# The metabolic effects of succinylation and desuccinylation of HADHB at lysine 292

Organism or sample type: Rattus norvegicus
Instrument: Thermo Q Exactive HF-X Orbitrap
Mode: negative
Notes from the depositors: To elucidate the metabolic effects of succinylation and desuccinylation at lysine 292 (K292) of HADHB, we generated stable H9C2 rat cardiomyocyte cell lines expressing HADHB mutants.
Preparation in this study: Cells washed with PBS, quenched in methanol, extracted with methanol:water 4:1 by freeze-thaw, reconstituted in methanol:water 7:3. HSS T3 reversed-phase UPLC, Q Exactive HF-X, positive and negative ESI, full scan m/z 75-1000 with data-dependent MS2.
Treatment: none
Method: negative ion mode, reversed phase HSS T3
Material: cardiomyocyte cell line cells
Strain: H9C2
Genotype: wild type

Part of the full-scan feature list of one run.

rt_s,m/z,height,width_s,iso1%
310,177.0183,5.3e5,5,-
311,324.1788,3.7e6,4,-
311,340.1528,3.5e6,4,-
311,300.1355,2.4e6,4,-
311,264.1572,2.3e6,4,-
311,225.1485,2.1e6,4,-
311,362.1347,1.2e6,4,-
311,392.1199,1.1e6,76,-
311,130.0581,8.5e5,62,-
311,302.1321,7.9e5,3,-
311,305.1715,7.5e5,4,-
311,342.1012,6.3e5,4,-
311,191.0553,5.9e5,50,-
312,379.1311,1.8e6,4,-
312,283.1546,1.1e6,8,-
312,339.0839,9.3e5,4,-
312,235.1330,7.3e5,8,-
313,590.1998,6.8e5,9,-
313,201.1482,2.9e6,5,-
313,335.1765,1.1e6,6,-
313,317.1594,5.5e5,5,-
314,818.5833,9.3e5,5,-
314,214.1634,5.3e5,3,-
315,450.1718,2.9e6,4,-
315,271.1181,1.2e6,8,-
315,258.1529,1.0e6,4,30
315,153.0910,6.5e5,21,-
315,278.1215,5.5e5,5,-
315,459.0913,5.4e5,3,-
315,117.0739,5.3e5,56,-
315,89.0297,5.3e5,20,-
315,558.2287,4.6e6,4,33
315,227.1285,2.8e6,6,16
315,183.1383,6.2e5,6,-
315,241.0376,5.4e5,5,-
316,224.0280,3.2e6,5,-
316,329.2327,2.7e6,7,23
316,255.0550,2.2e6,3,-
316,225.0248,1.7e6,4,-
316,165.0545,1.7e6,5,-
316,219.0657,1.3e6,5,-
316,166.0861,1.1e6,6,-
316,410.1625,7.5e5,8,-
316,582.3744,6.1e5,19,-
316,294.1131,6.0e5,4,-
317,292.1583,1.5e6,4,-
317,241.1082,1.2e6,5,-
317,146.9649,7.2e5,61,-
317,243.1600,6.7e5,32,-
318,231.0636,4.6e6,5,-
318,267.1601,2.3e6,5,-
318,197.8075,2.1e6,32,-
318,344.1886,8.4e5,6,-
318,244.1005,6.4e5,13,-
318,280.9819,5.4e5,44,-
319,338.1782,4.2e6,11,21
319,171.9795,2.6e6,5,-
319,173.9769,9.5e5,4,-
319,207.0189,8.9e5,3,-
319,267.1227,2.9e6,5,-
319,301.0049,1.3e6,5,-
319,309.1011,5.4e5,24,-
319,336.9825,5.2e5,3,-
320,160.8413,1.1e6,12,-
320,105.0181,1.1e6,99,-
320,127.1119,8.7e5,7,-
320,443.1693,7.6e5,3,-
320,177.9120,6.9e5,37,-
320,299.1314,6.9e5,38,-
320,159.0445,6.5e5,3,-
320,201.0375,5.4e5,5,-
321,187.1335,3.6e6,5,-
321,232.9744,2.5e6,83,-
321,245.0788,2.3e6,4,-
321,195.8099,1.9e6,16,-
321,265.1078,1.5e6,5,-
321,329.0692,1.0e6,5,-
321,199.8043,1.0e6,11,-
321,243.0615,9.4e5,76,-
321,528.2240,9.0e5,5,-
321,119.0853,7.8e5,3,-
321,115.0026,7.7e5,35,-
321,378.9925,5.4e5,15,-
321,158.1258,5.2e5,45,-
322,162.8382,1.1e6,11,-
322,247.0973,8.0e5,14,-
322,141.0548,7.3e5,6,-
322,231.9782,5.4e5,14,-
322,207.1386,3.9e6,4,-
322,488.2443,3.6e6,8,23
322,235.1439,3.1e6,11,17
322,239.1286,1.9e6,11,-
322,236.9698,1.7e6,64,-
322,251.0944,1.3e6,8,-
322,459.2414,9.8e5,11,-
322,218.9614,9.3e5,5,-
322,160.9553,9.1e5,5,-
322,280.1134,9.0e5,8,-
322,424.2672,8.3e5,8,-
322,215.1069,7.7e5,4,-
322,548.2608,5.4e5,12,-
323,291.1245,6.1e6,5,15
323,304.1550,3.0e6,4,-
323,326.1409,1.6e6,7,-
323,233.1172,7.7e5,4,-
323,102.0186,7.6e5,76,-
323,330.1740,7.4e5,11,-
323,302.0955,6.8e5,7,-
324,285.1265,2.9e6,13,-
324,179.0700,1.2e6,7,-
324,141.0703,9.8e5,5,-
324,232.1340,8.4e5,3,-
324,221.1180,8.3e5,11,-
324,394.1316,7.9e5,4,-
324,257.1383,7.5e5,5,-
324,195.1382,7.2e5,10,-
324,342.1138,7.0e5,7,-
324,168.0293,6.4e5,14,-
324,108.9008,5.1e5,10,-
325,338.0475,5.5e6,4,-
325,265.1441,5.2e6,8,15
325,272.0886,3.4e6,5,-
325,423.2649,2.4e6,9,-
325,298.9935,2.2e6,4,-
325,269.1406,1.7e6,7,-
325,304.0610,8.1e5,5,-
325,163.1117,5.4e5,4,-
325,179.1072,8.8e5,4,-
325,273.1275,5.8e5,12,-
326,277.1446,8.7e5,4,-
326,225.0252,8.3e5,5,-
326,200.0715,7.5e5,3,-
326,255.0545,6.8e5,5,-
326,431.2274,6.7e5,9,-
327,135.0804,6.7e6,5,-
327,320.1854,1.3e6,4,-
327,297.1704,6.2e5,20,-
327,789.6183,5.4e5,6,-
327,353.1957,5.2e5,3,-
328,172.0788,4.8e6,7,-
328,209.0843,1.5e6,7,-
328,234.1118,1.2e6,4,-
328,568.3233,7.5e5,16,-
328,346.0547,6.8e5,73,-
328,133.0130,5.7e5,73,-
328,279.1242,5.2e5,24,-
328,447.2821,5.8e6,4,30
328,209.1181,2.9e6,9,-
328,509.2843,2.7e6,6,46
328,471.3252,2.5e6,4,46
328,493.3103,1.7e6,4,-
328,443.1694,1.4e6,4,-
328,180.0296,1.2e6,10,-
328,280.1374,8.9e5,11,-
328,469.2624,7.8e5,3,-
328,216.0697,7.2e5,6,-
328,410.3001,7.1e5,4,-
328,457.2472,6.2e5,6,-
328,375.0327,5.5e5,5,-
329,143.0492,1.8e6,5,-
329,421.1796,1.3e6,6,-
330,173.1169,4.4e6,6,-
330,206.0634,3.8e6,6,-
330,590.2000,1.9e6,4,-
330,214.1440,6.2e5,3,-
330,194.9876,5.4e5,65,-
330,188.1365,5.2e5,8,-
331,263.1283,5.4e6,4,15
331,219.1388,6.2e5,5,-
331,249.1129,5.6e6,5,14
331,165.0910,1.7e6,4,-
331,359.1652,1.2e6,7,-
331,211.0961,1.1e6,5,-
331,352.2237,8.5e5,5,-
331,375.1840,7.8e5,17,-
331,167.1068,7.4e5,6,-
331,489.2129,7.4e5,8,-
331,286.1293,5.4e5,3,-
332,155.1066,3.8e6,5,-
332,256.1911,2.8e6,4,-
332,195.0654,5.2e5,9,-
333,291.1241,4.3e6,5,16
333,301.1648,7.8e5,16,-
333,176.0916,6.0e5,74,-
334,217.1224,6.8e6,4,16
334,141.0909,5.3e6,6,10
334,297.0887,2.7e6,3,-
334,125.0233,2.1e6,8,-
334,325.1659,2.0e6,4,-
334,191.1066,1.9e6,4,-
334,207.0656,1.6e6,8,-
334,308.1979,1.6e6,3,-
334,336.1271,1.5e6,4,-
334,299.0861,5.9e5,4,-
334,466.2579,5.5e5,4,-
334,144.9908,8.0e5,8,-
334,431.1744,5.7e5,20,-
334,450.2621,5.5e5,7,-
335,353.2331,1.5e6,8,-
335,327.2168,1.3e6,10,-
